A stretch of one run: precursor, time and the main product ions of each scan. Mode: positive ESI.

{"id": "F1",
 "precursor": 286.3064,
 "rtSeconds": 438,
 "productMz": [107.086, 286.310],
 "y": [1671, 10000]}

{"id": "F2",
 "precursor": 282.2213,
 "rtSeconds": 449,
 "productMz": [134.096, 251.927, 282.218],
 "y": [368, 1080, 10000]}

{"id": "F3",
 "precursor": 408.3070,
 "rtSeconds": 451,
 "productMz": [81.017, 137.078, 178.116, 220.166, 222.188, 236.160, 250.180, 266.169, 362.298, 406.291],
 "y": [3955, 1737, 2827, 1848, 1589, 3069, 10000, 3918, 1238, 2070]}

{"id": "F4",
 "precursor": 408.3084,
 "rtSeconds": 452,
 "productMz": [81.019, 150.093, 150.099, 221.172, 222.179, 236.159, 250.175, 266.172, 362.309, 406.291],
 "y": [3242, 1412, 1083, 2452, 1456, 5342, 10000, 3015, 1464, 2416]}

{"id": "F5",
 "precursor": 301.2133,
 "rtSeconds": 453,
 "productMz": [157.071, 163.078, 166.074, 191.105, 205.123, 217.120, 231.135, 245.154, 259.176, 301.214],
 "y": [616, 671, 671, 2859, 10000, 5908, 1646, 2178, 607, 8564]}

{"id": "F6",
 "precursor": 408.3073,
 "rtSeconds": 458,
 "productMz": [109.009, 125.037, 164.106, 190.137, 194.120, 221.174, 221.193, 236.160, 250.176, 266.169],
 "y": [1163, 1105, 4553, 1143, 1589, 2480, 1202, 2673, 10000, 1550]}

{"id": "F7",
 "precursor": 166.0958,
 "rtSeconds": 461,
 "productMz": [108.061, 124.088, 126.030, 166.097],
 "y": [1005, 9946, 219, 10000]}

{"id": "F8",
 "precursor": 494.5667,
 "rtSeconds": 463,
 "productMz": [231.018, 491.387],
 "y": [10000, 9676]}

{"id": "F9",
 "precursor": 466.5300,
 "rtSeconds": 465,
 "productMz": [232.165, 242.277, 458.534, 466.529],
 "y": [1046, 262, 1207, 10000]}

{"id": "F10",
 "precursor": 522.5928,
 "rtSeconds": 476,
 "productMz": [373.738, 519.525],
 "y": [4797, 10000]}

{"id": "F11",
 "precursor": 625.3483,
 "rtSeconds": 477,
 "productMz": [253.156, 341.178, 342.185, 343.186, 465.204, 485.356, 625.347],
 "y": [884, 1387, 797, 503, 988, 1092, 10000]}

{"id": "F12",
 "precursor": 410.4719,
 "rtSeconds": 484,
 "productMz": [215.261, 304.787, 410.469],
 "y": [1038, 751, 10000]}

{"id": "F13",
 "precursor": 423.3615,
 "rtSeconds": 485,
 "productMz": [95.084, 109.101, 135.113, 173.126, 203.176, 217.193, 227.175, 231.177, 257.218, 423.367],
 "y": [1332, 1422, 1310, 1377, 1219, 1377, 1287, 2031, 1422, 10000]}

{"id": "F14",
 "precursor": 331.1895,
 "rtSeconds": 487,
 "productMz": [215.106, 217.115, 243.128, 261.096, 267.174, 267.199, 285.181, 289.131, 303.202, 331.186],
 "y": [4114, 1560, 1541, 1617, 2358, 2184, 10000, 1306, 2125, 9609]}

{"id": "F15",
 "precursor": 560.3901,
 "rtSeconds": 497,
 "productMz": [181.126, 447.899, 500.359, 514.845, 560.395],
 "y": [1437, 1290, 1671, 1290, 10000]}

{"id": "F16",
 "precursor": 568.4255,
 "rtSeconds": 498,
 "productMz": [119.082, 133.103, 157.095, 159.116, 171.112, 175.147, 197.132, 237.163, 476.367, 568.426],
 "y": [1093, 659, 618, 707, 665, 968, 623, 766, 2173, 10000]}

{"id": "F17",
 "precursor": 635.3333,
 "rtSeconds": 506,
 "productMz": [283.166, 300.687, 306.160, 307.163, 308.169, 325.194, 351.160, 539.934, 591.349, 635.336],
 "y": [464, 258, 503, 2913, 329, 406, 586, 232, 625, 10000]}

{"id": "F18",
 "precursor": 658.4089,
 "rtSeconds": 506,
 "productMz": [181.059, 241.121, 243.129, 273.186, 275.927, 285.185, 301.177, 465.229, 568.404, 658.414],
 "y": [1493, 1605, 873, 1409, 1633, 9014, 1267, 1155, 1267, 10000]}

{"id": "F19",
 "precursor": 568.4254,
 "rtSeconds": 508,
 "productMz": [105.069, 109.099, 120.087, 155.092, 171.116, 175.146, 197.132, 217.155, 476.359, 568.428],
 "y": [1183, 1412, 1126, 1335, 1622, 1260, 2233, 1240, 2042, 10000]}

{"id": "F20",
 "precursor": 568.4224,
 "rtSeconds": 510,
 "productMz": [145.095, 147.114, 159.115, 159.122, 169.098, 183.115, 206.109, 211.148, 306.236, 476.361],
 "y": [6753, 3500, 5687, 7253, 5376, 10000, 4750, 3440, 3500, 5000]}

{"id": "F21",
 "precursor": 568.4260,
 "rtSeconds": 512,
 "productMz": [95.084, 119.083, 147.120, 149.093, 159.116, 199.147, 209.136, 345.322, 351.258, 476.375],
 "y": [6037, 5676, 9731, 5138, 6489, 10000, 5498, 5856, 6489, 5587]}

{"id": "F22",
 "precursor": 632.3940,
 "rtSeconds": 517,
 "productMz": [187.074, 282.822, 283.160, 284.173, 285.181, 331.191, 343.187, 369.197, 473.274, 615.366],
 "y": [1256, 1404, 2316, 10000, 1453, 1724, 3794, 1823, 2069, 7710]}

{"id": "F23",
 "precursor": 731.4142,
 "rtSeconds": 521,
 "productMz": [163.110, 569.298, 731.412],
 "y": [10000, 2325, 4534]}

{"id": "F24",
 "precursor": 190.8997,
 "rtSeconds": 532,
 "productMz": [109.040, 149.081, 178.896, 190.900],
 "y": [10000, 6981, 6981, 7548]}

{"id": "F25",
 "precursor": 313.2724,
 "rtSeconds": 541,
 "productMz": [190.101, 257.246, 313.271],
 "y": [1108, 3442, 10000]}

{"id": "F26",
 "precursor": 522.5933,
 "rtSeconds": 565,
 "productMz": [522.598, 522.654],
 "y": [10000, 611]}

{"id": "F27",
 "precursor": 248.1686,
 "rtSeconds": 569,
 "productMz": [72.907, 96.988, 124.088, 125.072, 125.092, 125.130, 166.113, 189.100, 190.115, 248.168],
 "y": [2412, 934, 10000, 4397, 5640, 428, 2218, 2529, 3425, 5796]}

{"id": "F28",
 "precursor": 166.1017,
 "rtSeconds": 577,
 "productMz": [109.071, 114.864, 116.996, 124.086, 125.082, 137.067, 148.094, 149.090],
 "y": [560, 286, 538, 10000, 2207, 395, 296, 757]}

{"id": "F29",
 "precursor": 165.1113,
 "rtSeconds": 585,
 "productMz": [83.059, 107.065, 124.083, 125.858, 148.087, 165.113],
 "y": [765, 908, 2668, 783, 2688, 10000]}

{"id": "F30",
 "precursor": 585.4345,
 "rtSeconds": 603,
 "productMz": [145.104, 147.112, 259.171, 319.159, 405.239, 447.290, 585.436],
 "y": [2240, 2896, 2678, 2788, 10000, 3879, 1147]}

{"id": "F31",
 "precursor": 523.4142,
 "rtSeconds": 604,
 "productMz": [494.401],
 "y": [10000]}

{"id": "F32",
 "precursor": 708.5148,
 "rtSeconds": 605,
 "productMz": [327.081, 383.142, 395.806, 439.201, 495.268, 551.330, 607.392, 663.455, 664.455, 708.515],
 "y": [2996, 3352, 634, 4512, 10000, 5898, 4158, 9712, 1761, 9614]}

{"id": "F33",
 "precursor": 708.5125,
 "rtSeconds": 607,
 "productMz": [327.077, 383.136, 439.201, 495.269, 551.323, 552.328, 607.394, 663.454, 664.447, 708.508],
 "y": [2396, 2966, 4141, 5747, 2834, 685, 4917, 10000, 1610, 9702]}

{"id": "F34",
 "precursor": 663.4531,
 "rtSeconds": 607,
 "productMz": [251.043, 327.077, 328.076, 383.136, 439.199, 495.263, 551.330, 607.394, 608.393, 663.455],
 "y": [1367, 5693, 930, 2201, 3794, 10000, 7349, 3674, 833, 8525]}

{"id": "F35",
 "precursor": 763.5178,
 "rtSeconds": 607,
 "productMz": [71.379, 101.073, 101.455, 102.125, 107.376, 758.513],
 "y": [421, 10000, 498, 1456, 1724, 651]}

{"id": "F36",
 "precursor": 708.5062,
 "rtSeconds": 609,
 "productMz": [327.076, 383.128, 439.196, 495.266, 551.323, 607.383, 608.414, 663.450, 664.468, 708.510],
 "y": [1660, 1514, 1113, 5205, 4668, 2969, 596, 10000, 1299, 7930]}

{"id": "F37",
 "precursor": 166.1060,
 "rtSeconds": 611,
 "productMz": [115.143, 120.975, 124.087, 125.078, 125.094],
 "y": [1076, 705, 10000, 776, 882]}

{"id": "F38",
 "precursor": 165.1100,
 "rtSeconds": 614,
 "productMz": [107.063, 123.088, 124.087, 148.084, 165.108],
 "y": [1159, 1818, 2886, 1227, 10000]}

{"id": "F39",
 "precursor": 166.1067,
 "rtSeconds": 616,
 "productMz": [71.991, 81.040, 124.085, 125.072, 148.089],
 "y": [1914, 1601, 10000, 1115, 1229]}

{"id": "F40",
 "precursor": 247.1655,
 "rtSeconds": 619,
 "productMz": [123.928, 124.089, 163.921],
 "y": [1113, 10000, 371]}

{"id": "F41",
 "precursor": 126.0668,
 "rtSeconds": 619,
 "productMz": [110.098, 126.067],
 "y": [832, 10000]}

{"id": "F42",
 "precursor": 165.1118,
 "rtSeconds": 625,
 "productMz": [132.072, 148.082, 165.110],
 "y": [875, 859, 10000]}

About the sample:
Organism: Rosmarinus officinalis
Acquired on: Maxis II qTOF
Method: Maxis II qTOF
Setting: plant zone 5
Material: stem
Project: Rosmarinus officinalis - Rosemary plant - 3D molecular cartography
MassIVE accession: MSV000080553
